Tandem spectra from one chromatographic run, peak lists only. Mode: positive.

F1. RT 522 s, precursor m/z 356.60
above 70% of base peak: 75.0258
10-30%: 117.0723 180.1727 224.1615 340.2347
below 10%: 254.1893 298.1770 74.0395 198.1831 256.2105 280.1656 284.2055 298.1916 341.2241 95.0825 118.0787 181.1624 196.1648 196.1767 67.0541 118.0312 141.0508 182.1890 281.1723 282.1831

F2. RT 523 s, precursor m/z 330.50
above 70% of base peak: 75.0256
10-30%: 286.2182 117.0720
below 10%: 328.2693 76.0258 287.2213 242.2276 77.0216 118.0753 288.2214 286.2444 88.0566 243.2297

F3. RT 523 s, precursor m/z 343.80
above 70% of base peak: 75.0256 286.2182
30-70%: 117.0720
10-30%: 287.2261 242.2320
below 10%: 328.2617 76.0258 230.2162 288.2238 288.2143 77.0216 118.0692 284.2053 287.2500 286.1943 230.1991 243.2253 329.2745 118.0339 71.0860 74.0416

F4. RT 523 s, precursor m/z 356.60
above 70% of base peak: 75.0256
30-70%: 117.0705 224.1676
10-30%: 180.1743 254.1913 340.2215 196.1685 198.1828 256.2058 298.1865
below 10%: 95.0836 118.0324 76.0246 181.1545 182.1868 206.1586 274.2240 280.1748 74.0453 81.0668 83.0846 104.0497 280.1630 284.2148

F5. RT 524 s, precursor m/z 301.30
above 70% of base peak: 286.2232 286.2160
30-70%: 75.0233 286.2088 286.2327
10-30%: 287.2239 287.2287 75.0307 286.2399 242.2257 165.0470 165.0506 242.2300 242.2322
below 10%: 287.2407 76.0260 88.0555 172.8587 281.0564 145.0999 242.2366 95.0824 119.0893 133.0999 165.0543 288.2264 89.0577 93.0673

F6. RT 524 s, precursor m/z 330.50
above 70% of base peak: 75.0246
10-30%: 286.2184 117.0722
below 10%: 328.2669 76.0260 287.2191 242.2257 77.0206 118.0740 119.0708 88.0569 288.2192

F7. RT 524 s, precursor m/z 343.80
above 70% of base peak: 75.0258 286.2232
10-30%: 287.2263 117.0707 242.2278
below 10%: 242.2366 76.0285 230.2100 288.2144 77.0230 328.2644 286.2446 284.2031 74.0418 243.2299 71.0814 71.0862 88.0542 118.0755 256.2150 226.1744 342.2332

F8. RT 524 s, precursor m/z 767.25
above 70% of base peak: 338.0501 340.0474
30-70%: 446.0525 336.0510 444.0558 393.0426 391.0513 448.0507 342.0427 499.0563 285.0431 395.0558 501.0561 283.0510 442.0666
10-30%: 499.0753 389.0622 287.0423 497.0606 497.0480

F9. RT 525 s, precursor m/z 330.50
above 70% of base peak: 75.0258
10-30%: 286.2208 117.0738
below 10%: 328.2695 76.0249 242.2323 287.2239 77.0231 118.0741 288.2193 88.0583 119.0694 243.2322

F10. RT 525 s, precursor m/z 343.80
above 70% of base peak: 75.0258
30-70%: 286.2184
10-30%: 117.0738 287.2168 242.2323
below 10%: 76.0261 288.2169 328.2670 77.0219 230.2122 284.2032 71.0850 88.0569 243.2322 286.2447 288.2336 118.0312 118.0725 74.0407 242.2169 85.1014

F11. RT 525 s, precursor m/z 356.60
above 70% of base peak: 75.0271 75.0246
30-70%: 180.1708 117.0723
10-30%: 224.1658 117.0753 340.2295 180.1803 224.1573 180.1670 224.1721 117.0677 118.0281 254.1938 254.1983 256.2083 256.2128 340.2373 181.1605 196.1747 198.1851 224.1785 298.1867
below 10%: 182.1871 196.1707 286.2113 74.0419 76.0261

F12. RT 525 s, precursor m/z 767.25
above 70% of base peak: 338.0501
30-70%: 340.0448 336.0536 446.0555 444.0558
10-30%: 391.0569 499.0626 393.0426 448.0537 342.0480 285.0479 499.0437 497.0574 501.0687 395.0446 389.0594 442.0636

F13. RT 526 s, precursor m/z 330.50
above 70% of base peak: 75.0256
10-30%: 286.2178 117.0735
below 10%: 328.2689 242.2318 287.2162 76.0283 287.2281 77.0216 118.0768 288.2139 243.2361 119.0706

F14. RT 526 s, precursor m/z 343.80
above 70% of base peak: 75.0256 286.2202
10-30%: 287.2162 117.0720 242.2296
below 10%: 76.0283 286.1988 288.2187 77.0216 230.2095 286.2441 243.2383 328.2587 284.2050 288.2307 71.0848 74.0416 88.0580 118.0722 119.0690 71.0360 118.0308 287.1516 62.0235 256.2077

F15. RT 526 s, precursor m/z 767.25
above 70% of base peak: 338.0469 340.0520
30-70%: 336.0503 446.0577 444.0550 391.0533 393.0503 448.0529 342.0421 285.0450 499.0460 497.0597
10-30%: 501.0489 389.0559 287.0489 395.0410 450.0406 283.0504 442.0569

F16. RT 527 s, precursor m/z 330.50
above 70% of base peak: 75.0257
10-30%: 286.2203 117.0721
below 10%: 76.0247 287.2210 328.2613 242.2252 77.0217 118.0769 288.2187

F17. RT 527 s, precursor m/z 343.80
above 70% of base peak: 286.2227 75.0257
30-70%: 117.0736
10-30%: 287.2186 242.2296 76.0259
below 10%: 288.2139 230.2117 328.2587 117.0827 71.0849 118.0754 286.2465 288.2379 77.0217 243.2317 329.2638 284.1978 74.0417

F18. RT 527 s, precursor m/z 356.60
above 70% of base peak: 75.0269
30-70%: 117.0705
10-30%: 224.1654 180.1799 180.1705 198.1926 340.2263 340.2367 117.0797 182.1963 298.1862 118.0325 198.1827 256.2101 76.0272 182.1849 224.1569 254.1888 286.2179
below 10%: 81.0682 196.1644 225.1654 280.1674 71.0492 168.0997 274.2167 298.1740 341.2339

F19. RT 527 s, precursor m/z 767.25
above 70% of base peak: 338.0495 340.0442
30-70%: 336.0555 446.0517 444.0520 391.0533 393.0530 444.0669 285.0450 448.0409 342.0421 287.0442 499.0523 389.0532
10-30%: 497.0565 283.0481 338.0703 499.0649 501.0489 395.0467

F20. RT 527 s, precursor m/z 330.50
above 70% of base peak: 75.0256
10-30%: 286.2177 117.0734
below 10%: 328.2610 76.0271 287.2232 242.2294 77.0216 286.2010 118.0722 119.0721 243.2337 88.0580 288.2209

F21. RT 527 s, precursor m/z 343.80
above 70% of base peak: 286.2177 75.0268
10-30%: 117.0734 287.2232 242.2272
below 10%: 230.2115 288.2185 76.0234 328.2635 284.2072 328.2738 88.0593 286.1962 242.2426 242.2141 77.0204 243.2293 284.1976 85.1024 118.0722 177.0411 118.0323 159.1137 179.0399 285.1949 329.2687

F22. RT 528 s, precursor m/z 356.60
above 70% of base peak: 75.0244
30-70%: 117.0719 180.1741 224.1652
10-30%: 224.1588 117.0765 75.0329 180.1684 180.1646 340.2234 254.1931 254.1999 340.2312 182.1885 256.2099 224.1778 256.2031 74.0453 107.0844 224.1715 224.1736 256.2166 280.1743 182.1847 224.1525 254.1886
below 10%: 118.0293 180.1855

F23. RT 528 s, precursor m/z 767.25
above 70% of base peak: 338.0493
30-70%: 340.0517 446.0544 391.0531 444.0636 444.0518 393.0500 499.0551 342.0445 336.0553
10-30%: 448.0436 285.0472 497.0625 501.0486 389.0585 395.0520 283.0479

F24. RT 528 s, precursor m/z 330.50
above 70% of base peak: 75.0257
10-30%: 286.2227 117.0721
below 10%: 76.0260 328.2715 287.2234 242.2296 77.0230 118.0723 286.2441 288.2187 119.0676 242.2143

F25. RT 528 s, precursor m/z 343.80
above 70% of base peak: 75.0257 286.2179
10-30%: 287.2210 117.0736 286.2346 287.2258 242.2296
below 10%: 242.2362 76.0247 76.0272 288.2187 288.2235 328.2664 288.2307 230.2096 77.0205 230.2160 76.0297 118.0723 328.2612 288.2091 77.0230 328.2766 243.2295 243.2361 118.0294 118.0769 243.2251

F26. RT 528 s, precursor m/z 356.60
above 70% of base peak: 75.0257
30-70%: 117.0736 180.1743 224.1675
10-30%: 224.1590 340.2263 182.1906 254.1888 280.1745 198.1827 256.2033 298.1764
below 10%: 81.0682 196.1723 284.2121 95.0865 168.1015 240.1530 69.0682 225.1696 280.1628 286.2227 341.2313

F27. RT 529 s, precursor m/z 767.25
above 70% of base peak: 340.0494 338.0469 444.0550 446.0576
30-70%: 393.0586 336.0581 391.0533 448.0468 342.0369 499.0585 497.0596 391.0673 395.0494 285.0450 501.0425 328.2664
10-30%: 442.0479 389.0559 450.0405

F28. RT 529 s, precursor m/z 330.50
above 70% of base peak: 75.0257
10-30%: 286.2226 117.0735 286.2178
below 10%: 287.2233 328.2637 76.0259 328.2688 287.2281 242.2295 77.0241 77.0217 242.2230 118.0723 118.0769 242.2186 328.2509 288.2162 287.2018 77.0279

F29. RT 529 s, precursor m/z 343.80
above 70% of base peak: 75.0257
30-70%: 286.2202
10-30%: 117.0735 287.2185 242.2317
below 10%: 76.0271 230.2095 288.2162 77.0217 287.2424 288.2354 71.0861 88.0580 328.2688 118.0324 118.0707 243.2294 284.1978 74.0393 286.1939

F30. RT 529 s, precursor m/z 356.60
above 70% of base peak: 75.0244
30-70%: 224.1632
10-30%: 117.0720 180.1742 254.1910 118.0324 340.2339 198.1866 256.2077 340.2184 341.2285
below 10%: 280.1697 298.1812 76.0259 182.1886 168.1051 196.1663 206.1584 77.0217 81.0682 83.0846 284.2001 286.2178 342.2403

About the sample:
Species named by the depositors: Water
Study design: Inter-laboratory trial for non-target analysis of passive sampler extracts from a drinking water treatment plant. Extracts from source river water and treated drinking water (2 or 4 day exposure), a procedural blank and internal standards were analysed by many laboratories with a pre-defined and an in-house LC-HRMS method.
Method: in-house method, reversed-phase LC-HRMS
Material: drinking water passive sampler extract
Tags: Network
